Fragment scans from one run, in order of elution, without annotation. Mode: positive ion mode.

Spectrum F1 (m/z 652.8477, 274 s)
**strong, over 10%** 173.129, 201.123, 230.114, 300.194, 337.222, 365.218
**weak, up to 10%** 136.076, 155.081, 213.089, 217.133, 231.115, 337.103, 594.325, 609.337

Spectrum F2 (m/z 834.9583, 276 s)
**strong, over 10%** 136.076, 169.134, 181.098, 197.129, 229.155, 275.103, 292.129, 293.132, 421.172, 422.176, 624.876, 625.378, 730.376, 834.958

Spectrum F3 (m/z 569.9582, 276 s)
**strong, over 10%** 136.076, 147.045, 181.099, 292.126
**weak, up to 10%** 119.049, 137.078, 169.135, 229.156, 275.103, 489.246, 507.258, 507.771

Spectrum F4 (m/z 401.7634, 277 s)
**strong, over 10%** 70.067, 110.072, 166.061, 178.135, 223.156, 229.155, 233.141, 234.124, 251.150, 252.153, 261.136, 279.147, 364.235, 376.198

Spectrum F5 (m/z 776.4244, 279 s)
**strong, over 10%** 197.129, 230.114, 245.114, 246.118, 296.198, 331.162, 342.181, 455.265, 583.325, 584.327, 626.351, 725.419
**weak, up to 10%** 707.410, 726.423

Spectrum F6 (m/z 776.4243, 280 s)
**strong, over 10%** 197.129, 230.115, 245.113, 246.115, 296.198, 331.162, 342.181, 455.264, 583.324, 584.329, 626.352, 707.411, 725.418
**weak, up to 10%** 397.248

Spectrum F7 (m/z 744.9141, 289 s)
**strong, over 10%** 169.134, 197.129, 229.155, 230.158, 338.135, 339.135, 409.209, 410.212, 437.204, 438.207, 550.284, 624.876, 625.377, 686.398

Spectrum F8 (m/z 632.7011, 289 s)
**strong, over 10%** 70.066, 86.097, 136.076, 169.134, 181.097, 197.129, 199.181, 227.176, 229.154, 230.158, 258.109, 292.130, 421.172, 518.298

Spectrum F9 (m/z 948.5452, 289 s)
**strong, over 10%** 136.076, 199.181, 227.176, 229.155, 292.130, 390.239, 421.172, 518.297, 647.340, 648.343, 882.517, 939.541, 940.544, 948.544

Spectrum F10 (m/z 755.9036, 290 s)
**strong, over 10%** 169.133, 229.155, 338.135, 437.204, 755.906
**weak, up to 10%** 197.129, 230.157, 409.210, 438.206, 550.288, 635.867, 636.367, 699.364, 699.865

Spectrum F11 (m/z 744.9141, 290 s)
**strong, over 10%** 70.067, 169.134, 197.129, 229.155, 230.158, 338.135, 409.208, 410.212, 437.204, 438.206, 550.287, 624.876, 686.399
**weak, up to 10%** 339.138

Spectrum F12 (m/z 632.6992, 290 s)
**strong, over 10%** 70.067, 86.098, 136.076, 169.133, 181.098, 199.181, 227.176, 229.155, 230.158, 258.108, 292.130, 390.241, 421.172
**weak, up to 10%** 197.128

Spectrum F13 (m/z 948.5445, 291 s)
**strong, over 10%** 136.076, 199.180, 227.176, 229.155, 258.109, 292.129, 390.240, 421.172, 518.297, 647.341, 648.344, 939.540, 940.545, 948.544

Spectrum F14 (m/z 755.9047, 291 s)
**strong, over 10%** 169.133, 229.154, 338.136, 409.210, 437.206, 755.905
**weak, up to 10%** 197.130, 230.155, 550.285, 635.868, 636.378, 699.359, 699.867, 700.363

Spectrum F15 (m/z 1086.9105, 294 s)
**strong, over 10%** 230.114, 233.128, 343.198
**weak, up to 10%** 159.092, 213.086, 231.115, 261.126, 315.146, 469.245, 632.310, 972.853, 973.183

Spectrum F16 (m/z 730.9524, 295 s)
**strong, over 10%** 169.134, 183.150, 197.129, 211.146, 231.171, 310.211, 441.307, 510.803, 511.303, 559.328, 559.832, 615.870, 616.375, 730.951

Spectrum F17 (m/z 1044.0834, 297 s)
**strong, over 10%** 245.114, 246.120, 583.325, 638.351, 827.430, 828.436, 1032.607
**weak, up to 10%** 342.182, 356.145, 455.264, 472.293, 555.336, 584.329, 865.485

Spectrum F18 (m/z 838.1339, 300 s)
**strong, over 10%** 245.114, 340.162, 453.242, 455.269, 583.326, 584.326, 638.352, 653.361, 654.373, 827.431
**weak, up to 10%** 120.080, 226.119, 246.117, 342.178

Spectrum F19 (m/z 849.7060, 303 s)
**strong, over 10%** 120.082, 244.129, 296.160, 341.183, 342.188, 365.196, 478.282
**weak, up to 10%** 147.076, 195.112, 251.149, 366.198, 395.228, 450.287, 526.275

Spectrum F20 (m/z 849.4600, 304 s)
**strong, over 10%** 120.083, 244.132, 296.164, 341.186, 342.190, 365.197, 478.283
**weak, up to 10%** 110.075, 245.131, 251.153, 278.149, 347.190, 366.197, 395.235

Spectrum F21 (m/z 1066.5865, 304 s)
**strong, over 10%** 245.116, 246.120, 455.271, 583.331, 584.334, 827.438
**weak, up to 10%** 296.203, 342.187, 472.295, 537.311, 638.358, 728.398, 828.441, 1032.626

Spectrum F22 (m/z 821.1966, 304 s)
**strong, over 10%** 120.083, 223.160, 244.133, 245.133, 251.152, 341.187, 342.189, 364.237, 365.242, 395.233
**weak, up to 10%** 203.054, 278.155, 377.225, 526.289

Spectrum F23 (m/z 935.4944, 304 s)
**strong, over 10%** 120.082, 136.077, 169.135, 226.158, 229.156, 244.133, 258.115, 292.133, 341.186, 342.189, 624.883, 625.386, 882.527, 883.534

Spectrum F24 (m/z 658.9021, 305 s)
**strong, over 10%** 159.095, 183.153, 188.073, 205.102, 211.149, 223.157, 251.155, 292.135, 324.233, 364.241, 376.206, 421.289, 574.385, 575.388

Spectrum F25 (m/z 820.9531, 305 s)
**strong, over 10%** 120.083, 203.057, 244.132, 251.154, 341.188, 342.191, 364.239
**weak, up to 10%** 211.147, 245.135, 252.159, 278.157, 296.163, 365.244, 395.240

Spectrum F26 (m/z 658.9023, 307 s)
**strong, over 10%** 159.094, 166.062, 183.152, 188.075, 205.101, 211.150, 251.157, 252.157, 292.137, 324.239, 364.242, 376.205, 421.289, 574.386

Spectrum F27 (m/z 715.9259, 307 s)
**strong, over 10%** 159.094, 188.074, 205.102, 211.149, 292.134, 365.201, 366.205, 393.244, 402.185, 450.290, 478.291, 479.286, 688.427, 689.428

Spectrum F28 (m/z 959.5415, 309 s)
**strong, over 10%** 136.077, 197.132, 201.128, 229.156, 245.118, 246.119, 300.198, 342.189, 455.272, 583.338, 624.881, 827.448, 828.449, 939.557

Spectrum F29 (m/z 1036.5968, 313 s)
**strong, over 10%** 245.119, 246.119, 455.277, 583.333, 584.340, 780.442, 827.445, 828.441
**weak, up to 10%** 197.132, 312.202, 342.185, 440.259, 472.303, 541.306

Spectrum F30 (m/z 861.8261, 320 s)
**strong, over 10%** 136.077, 169.136, 197.131, 229.158, 258.114, 292.134, 339.207, 539.304, 541.287, 624.887, 625.384, 667.856, 688.360, 801.443

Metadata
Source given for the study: food metagenome
MS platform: maXis
Preparation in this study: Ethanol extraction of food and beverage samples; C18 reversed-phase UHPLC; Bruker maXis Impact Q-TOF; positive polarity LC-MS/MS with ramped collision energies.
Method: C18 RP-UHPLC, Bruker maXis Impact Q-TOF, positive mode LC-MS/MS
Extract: ethanol
Material: food and beverage
Project: Global Foodomics dataset 3500
